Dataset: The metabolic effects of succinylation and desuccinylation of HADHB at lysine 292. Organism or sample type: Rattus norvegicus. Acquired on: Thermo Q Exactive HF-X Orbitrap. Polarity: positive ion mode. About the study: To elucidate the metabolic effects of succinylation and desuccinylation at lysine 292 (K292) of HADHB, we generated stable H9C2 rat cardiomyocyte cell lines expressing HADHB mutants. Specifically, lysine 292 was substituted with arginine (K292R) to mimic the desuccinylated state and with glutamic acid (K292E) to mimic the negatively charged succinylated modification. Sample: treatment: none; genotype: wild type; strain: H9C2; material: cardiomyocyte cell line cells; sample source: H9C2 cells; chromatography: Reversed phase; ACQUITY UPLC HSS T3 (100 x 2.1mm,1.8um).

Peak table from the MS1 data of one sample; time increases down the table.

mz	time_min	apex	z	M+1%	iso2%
428.792	0.84	2.3e6	-	-	-
676.700	0.84	2.2e6	-	-	-
506.802	0.84	2.1e6	-	-	-
200.041	0.84	2.1e6	-	-	-
276.945	0.84	2.1e6	-	-	-
678.698	0.84	1.9e6	-	-	-
460.848	0.84	1.6e6	-	-	-
478.788	0.85	8.0e6	-	-	-
123.972	0.85	6.8e6	-	-	-
178.925	0.85	5.6e6	-	-	-
536.747	0.85	5.3e6	-	-	-
368.836	0.85	4.3e6	-	-	-
426.794	0.85	3.9e6	-	-	-
217.104	0.85	3.8e6	-	-	-
558.794	0.85	2.4e6	-	-	-
370.832	0.85	2.2e6	-	-	-
562.779	0.85	2.2e6	-	-	-
486.749	0.85	2.1e6	-	-	-
166.086	0.85	1.6e6	-	-	-
400.808	0.85	1.5e6	-	-	-
544.709	0.85	1.5e6	-	-	-
220.923	0.85	1.2e6	-	-	-
484.752	0.87	2.4e6	-	-	-
482.752	0.87	2.2e6	-	-	-
154.084	0.87	2.1e6	-	-	-
574.634	0.88	4.6e6	-	-	-
434.692	0.88	4.3e6	-	-	-
538.744	0.88	4.0e6	-	-	-
534.748	0.88	3.1e6	-	-	-
470.715	0.88	2.9e6	-	-	-
221.913	0.88	2.3e6	-	-	-
450.666	0.88	2.1e6	-	-	-
436.737	0.88	1.9e6	-	-	-
432.694	0.89	9.3e6	-	-	-
430.696	0.89	8.6e6	-	-	-
148.061	0.89	6.7e6	-	-	-
490.651	0.89	5.8e6	-	-	-
512.698	0.89	5.7e6	-	-	-
572.646	0.89	5.5e6	-	-	-
548.611	0.89	4.0e6	-	-	-
570.651	0.89	3.9e6	-	-	-
596.701	0.89	3.5e6	-	-	-
594.704	0.89	3.5e6	-	-	-
688.562	0.89	2.8e6	-	-	-
530.663	0.89	2.3e6	-	-	-
588.624	0.89	2.2e6	-	-	-
528.674	0.89	2.2e6	-	-	-
474.691	0.89	2.1e6	-	-	-
228.129	0.89	2.0e6	-	-	-
518.673	0.89	1.9e6	-	-	-
518.945	0.89	1.9e6	-	-	-
392.706	0.89	1.8e6	-	-	-
586.628	0.89	1.7e6	-	-	-
432.742	0.89	1.7e6	-	-	-
333.964	0.89	1.5e6	-	-	-
249.936	0.89	1.5e6	-	-	-
540.739	0.89	1.4e6	-	-	-
199.991	0.89	1.2e6	-	-	-
398.782	0.90	7.7e6	-	-	-
294.842	0.90	7.4e6	-	-	-
456.740	0.90	5.3e6	-	-	-
412.760	0.90	4.3e6	-	-	-
632.594	0.90	3.5e6	-	-	-
350.986	0.90	3.3e6	-	-	-
510.701	0.90	3.2e6	-	-	-
596.693	0.90	3.1e6	-	-	-
606.571	0.90	3.0e6	-	-	-
410.759	0.90	2.9e6	-	-	-
486.657	0.90	2.4e6	-	-	-
590.614	0.90	2.3e6	-	-	-
518.895	0.90	2.1e6	-	-	-
468.102	0.90	1.8e6	-	-	-
389.880	0.90	1.8e6	-	-	-
566.581	0.90	1.7e6	-	-	-
445.842	0.90	1.7e6	-	-	-
403.818	0.90	1.7e6	-	-	-
612.670	0.90	1.6e6	-	-	-
592.700	0.90	1.5e6	-	-	-
334.748	0.90	1.4e6	-	-	-
309.892	0.90	1.1e6	-	-	-
352.801	0.92	3.9e6	-	-	-
414.756	0.92	2.4e6	-	-	-
343.862	0.92	2.2e6	-	-	-
400.781	0.92	1.9e6	-	-	-
648.573	0.92	1.8e6	-	-	-
494.647	0.92	1.7e6	-	-	-
256.804	0.92	1.2e6	-	-	-
386.916	0.94	6.5e6	-	-	-
466.920	0.94	6.3e6	-	-	-
183.063	0.94	3.0e6	-	-	-
317.115	0.94	1.8e6	-	-	-
352.984	0.94	1.4e6	-	-	-
287.993	0.94	1.3e6	-	-	-
284.971	0.95	1.0e7	-	-	-
408.959	0.95	1.0e7	-	-	-
140.068	0.95	1.0e7	-	-	-
191.041	0.95	9.9e6	-	-	-
490.961	0.95	7.5e6	-	-	-
299.008	0.95	7.4e6	-	-	-
150.014	0.95	6.6e6	-	-	-
191.104	0.95	2.7e6	-	-	-
273.980	0.95	2.7e6	-	-	-
357.260	0.95	2.3e6	-	-	-
138.074	0.95	1.8e6	-	-	-
288.059	0.95	1.7e6	-	-	-
102.034	0.97	1.0e7	-	-	-
257.234	0.97	1.0e7	-	-	-
499.186	0.97	9.4e6	-	-	-
100.592	0.97	9.0e6	-	-	-
685.285	0.97	8.8e6	-	-	-
198.085	0.97	8.6e6	-	-	-
308.218	0.97	8.6e6	-	-	-
521.167	0.97	7.1e6	-	-	-
160.181	0.97	6.4e6	-	-	-
614.302	0.97	6.2e6	-	-	-
205.068	0.97	6.0e6	-	-	-
115.123	0.97	5.9e6	-	-	-
600.285	0.97	5.9e6	-	-	-
155.974	0.97	5.8e6	-	-	-
188.175	0.97	5.4e6	-	-	-
98.097	0.97	4.9e6	-	-	-
176.092	0.97	4.9e6	-	-	-
383.115	0.97	4.5e6	-	-	-
170.092	0.97	4.3e6	-	-	-
142.048	0.97	4.1e6	-	-	-
430.066	0.97	3.7e6	-	-	-
201.089	0.97	3.3e6	-	-	-
285.066	0.97	2.9e6	-	-	-
283.988	0.97	2.7e6	-	-	-
238.045	0.97	2.6e6	-	-	-
365.102	0.97	2.2e6	-	-	-
320.219	0.97	2.0e6	-	-	-
76.040	0.98	1.1e7	-	-	-
127.123	0.98	6.8e6	-	-	-
131.118	0.98	6.7e6	-	-	-
93.602	0.98	6.3e6	-	-	-
85.089	0.98	6.1e6	-	-	-
162.113	0.98	4.6e6	-	-	-
86.060	0.98	4.3e6	-	-	-
360.170	0.98	3.5e6	-	-	-
173.043	0.98	3.3e6	-	-	-
232.202	0.98	2.5e6	-	-	-
381.047	0.98	2.3e6	-	-	-
82.066	0.98	1.6e6	-	-	-
144.048	0.99	9.9e6	-	-	-
170.042	0.99	7.1e6	-	-	-
182.165	0.99	6.2e6	-	-	-
522.985	0.99	2.6e6	-	-	-
75.045	1.00	8.9e6	-	-	-
323.011	1.00	6.0e6	-	-	-
311.983	1.00	2.9e6	-	-	-
296.822	1.00	1.3e6	-	-	-
115.087	1.00	1.3e6	-	-	-
140.904	1.02	5.2e6	-	-	-
158.922	1.02	5.2e6	-	-	-
167.093	1.02	5.0e6	-	-	-
131.011	1.02	4.8e6	-	-	-
320.866	1.02	4.7e6	-	-	-
342.848	1.02	3.1e6	-	-	-
146.081	1.02	2.1e6	-	-	-
200.906	1.02	2.0e6	-	-	-
338.805	1.02	1.9e6	-	-	-
384.150	1.02	1.8e6	-	-	-
116.995	1.02	1.7e6	-	-	-
214.836	1.02	1.5e6	-	-	-
224.886	1.02	1.5e6	-	-	-
358.821	1.02	1.3e6	-	-	-
344.844	1.02	1.2e6	-	-	-
238.863	1.02	1.0e6	-	-	-
316.823	1.03	1.7e6	-	-	-
372.737	1.03	1.4e6	-	-	-
200.859	1.03	1.4e6	-	-	-
374.735	1.03	1.3e6	-	-	-
160.133	1.03	1.3e6	-	-	-
186.076	1.03	1.3e6	-	-	-
100.989	1.03	1.2e6	-	-	-
593.157	1.03	1.2e6	-	-	-
398.761	1.03	1.2e6	-	-	-
274.792	1.03	1.2e6	-	-	-
396.765	1.03	1.1e6	-	-	-
142.901	1.03	1.0e6	-	-	-
378.824	1.03	9.6e5	-	-	-
370.740	1.03	9.4e5	-	-	-
125.071	1.03	9.3e5	-	-	-
354.780	1.03	7.7e5	-	-	-
127.039	1.04	8.3e6	-	-	-
138.907	1.04	7.1e6	-	-	-
314.780	1.04	2.0e6	-	-	-
128.143	1.04	2.0e6	-	-	-
276.922	1.04	1.7e6	-	-	-
318.821	1.04	1.5e6	-	-	-
274.839	1.04	1.5e6	-	-	-
171.138	1.04	1.3e6	-	-	-
212.839	1.04	1.2e6	-	-	-
335.278	1.04	1.2e6	-	-	-
221.153	1.04	8.0e5	-	-	-
183.081	1.05	1.0e7	1	13	-
75.064	1.05	9.1e6	-	-	-
87.045	1.05	8.4e6	-	-	-
327.008	1.05	6.1e6	-	-	-
